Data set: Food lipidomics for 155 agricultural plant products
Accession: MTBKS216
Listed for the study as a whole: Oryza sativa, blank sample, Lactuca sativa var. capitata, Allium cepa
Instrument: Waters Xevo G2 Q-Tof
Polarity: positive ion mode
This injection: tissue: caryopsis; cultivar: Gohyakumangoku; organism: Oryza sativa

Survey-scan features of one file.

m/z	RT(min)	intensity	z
251.184	1.10	9.3e2	-
109.063	1.10	7.4e2	-
304.174	1.10	6.1e2	-
237.147	1.11	9.3e2	-
185.081	1.11	7.8e2	-
260.149	1.11	1.8e3	-
157.088	1.11	1.1e3	-
221.116	1.11	9.2e2	-
167.107	1.11	1.3e3	-
213.150	1.11	1.1e3	-
228.126	1.11	9.7e2	-
280.159	1.11	8.9e2	-
241.143	1.11	8.4e2	-
209.154	1.11	7.2e2	-
141.092	1.12	8.8e2	-
134.115	1.12	6.8e2	-
127.073	1.12	6.4e2	-
283.155	1.12	6.2e2	-
318.188	1.12	7.0e2	-
182.190	1.12	6.7e2	-
253.180	1.13	8.0e2	-
305.214	1.13	6.6e2	-
237.151	1.13	7.8e2	-
195.132	1.14	1.5e3	-
246.168	1.14	1.1e3	-
269.140	1.14	1.1e3	-
115.075	1.14	8.3e2	-
119.089	1.14	9.4e2	-
185.116	1.14	8.3e2	-
193.125	1.14	8.2e2	-
267.134	1.14	7.8e2	-
279.194	1.14	8.4e2	-
281.169	1.14	6.3e2	-
318.198	1.15	9.2e2	-
229.101	1.15	6.8e2	-
165.088	1.15	6.5e2	-
316.168	1.15	6.3e2	-
255.157	1.15	1.1e3	-
281.131	1.15	6.7e2	-
267.151	1.16	9.8e2	-
201.113	1.16	8.0e2	-
119.085	1.16	6.6e2	-
269.247	1.16	1.8e3	-
280.152	1.16	1.1e3	-
225.107	1.16	1.1e3	-
274.170	1.16	8.6e2	-
195.103	1.16	8.0e2	-
271.157	1.16	8.0e2	-
311.184	1.16	6.2e2	-
123.080	1.17	1.7e3	-
227.198	1.17	1.5e3	-
141.090	1.17	1.2e3	-
199.094	1.17	1.1e3	-
195.137	1.17	1.0e3	-
311.294	1.17	9.4e2	-
274.163	1.17	8.1e2	-
197.113	1.17	1.4e3	-
185.080	1.17	1.2e3	-
251.188	1.17	8.4e2	-
267.158	1.17	7.9e2	-
223.133	1.17	7.6e2	-
318.192	1.17	7.6e2	-
211.096	1.17	7.5e2	-
213.144	1.17	7.1e2	-
272.149	1.17	6.1e2	-
146.980	1.18	1.5e3	-
129.101	1.18	8.0e2	-
173.119	1.18	7.2e2	-
205.086	1.18	1.7e3	-
271.193	1.18	1.0e3	-
353.266	1.18	9.6e2	-
271.149	1.18	9.4e2	-
253.141	1.18	9.3e2	-
269.135	1.18	9.0e2	-
183.138	1.18	6.6e2	-
237.147	1.18	6.3e2	-
151.097	1.18	5.9e2	-
241.174	1.18	5.9e2	-
185.117	1.19	1.3e3	-
283.156	1.19	5.9e2	-
244.153	1.19	9.7e2	-
267.141	1.19	9.4e2	-
201.111	1.19	9.0e2	-
255.193	1.19	8.1e2	-
251.162	1.19	8.0e2	-
171.097	1.19	6.8e2	-
251.126	1.19	6.4e2	-
260.145	1.20	1.4e3	-
262.162	1.20	9.4e2	-
147.925	1.20	8.2e2	-
212.136	1.20	6.8e2	-
259.157	1.20	6.2e2	-
211.092	1.20	1.1e3	-
151.092	1.20	6.2e2	-
195.126	1.21	1.1e3	-
213.153	1.21	6.7e2	-
171.132	1.21	6.6e2	-
218.136	1.21	6.1e2	-
267.119	1.21	5.9e2	-
209.115	1.21	1.3e3	-
199.168	1.21	6.6e2	-
313.235	1.21	6.4e2	-
285.168	1.21	7.7e2	-
243.123	1.21	6.7e2	-
101.061	1.21	6.0e2	-
317.287	1.22	1.8e3	-
195.099	1.22	8.8e2	-
295.226	1.22	6.0e2	-
269.178	1.23	8.1e2	-
101.057	1.23	7.5e2	-
255.123	1.23	7.0e2	-
201.108	1.23	1.1e3	-
139.111	1.23	1.1e3	-
469.298	1.24	1.4e3	-
157.087	1.24	1.3e3	-
199.097	1.24	1.0e3	-
170.132	1.24	9.9e2	-
311.175	1.24	8.6e2	-
239.125	1.24	1.3e3	-
306.187	1.24	9.9e2	-
274.160	1.24	8.7e2	-
280.164	1.24	6.6e2	-
139.075	1.24	1.1e3	-
197.152	1.24	8.1e2	-
245.138	1.24	8.1e2	-
129.105	1.24	7.9e2	-
215.128	1.24	7.4e2	-
239.201	1.24	7.2e2	-
109.100	1.24	6.3e2	-
225.111	1.25	1.1e3	-
253.145	1.25	9.2e2	-
181.123	1.25	6.7e2	-
244.154	1.25	1.0e3	-
246.172	1.25	6.9e2	-
228.198	1.26	1.6e3	-
267.156	1.26	8.8e2	-
227.165	1.26	7.1e2	-
195.103	1.26	6.4e2	-
239.165	1.26	6.6e2	-
262.165	1.27	1.1e3	-
183.138	1.27	7.9e2	-
391.282	1.27	7.0e2	-
297.241	1.27	6.1e2	-
281.258	1.28	8.8e2	-
185.082	1.28	6.6e2	-
167.105	1.28	1.0e3	-
269.139	1.28	8.3e2	-
141.094	1.28	6.9e2	-
169.121	1.28	6.2e2	-
248.156	1.28	5.9e2	-
311.294	1.29	9.9e2	-
318.193	1.29	8.4e2	-
259.191	1.30	1.5e3	-
253.179	1.30	8.4e2	-
151.099	1.30	7.5e2	-
253.140	1.31	1.0e3	-
211.092	1.31	8.5e2	-
251.126	1.33	1.1e3	-
149.932	1.34	1.5e3	-
271.155	1.34	6.8e2	-
255.159	1.36	1.2e3	-
155.108	1.36	1.1e3	-
197.156	1.36	9.8e2	-
181.086	1.36	6.9e2	-
318.187	1.37	9.2e2	-
185.079	1.37	7.9e2	-
221.151	1.37	6.7e2	-
519.330	1.38	1.1e3	-
223.134	1.38	7.2e2	-
155.105	1.39	1.3e3	-
185.117	1.39	1.0e3	-
246.132	1.40	1.0e3	-
267.161	1.40	1.0e3	-
267.147	1.40	9.4e2	-
519.335	1.40	7.9e2	-
228.135	1.40	6.8e2	-
271.194	1.40	6.6e2	-
262.167	1.41	7.3e2	-
103.955	1.41	6.1e2	-
201.113	1.41	1.0e3	-
519.304	1.41	8.9e2	-
181.124	1.41	8.0e2	-
225.147	1.41	7.2e2	-
169.121	1.41	6.9e2	-
288.182	1.42	1.1e3	-
187.096	1.42	7.2e2	-
188.958	1.43	1.8e3	-
139.044	1.43	1.2e3	-
197.152	1.43	1.2e3	-
243.125	1.43	9.7e2	-
199.171	1.43	8.9e2	-
223.129	1.43	6.5e2	-
206.089	1.43	6.3e2	-
302.197	1.43	5.9e2	-
353.266	1.44	7.7e2	-
403.234	1.44	6.3e2	-
280.159	1.45	1.3e3	-
237.148	1.45	8.0e2	-
195.126	1.45	7.1e2	-
225.152	1.45	6.5e2	-
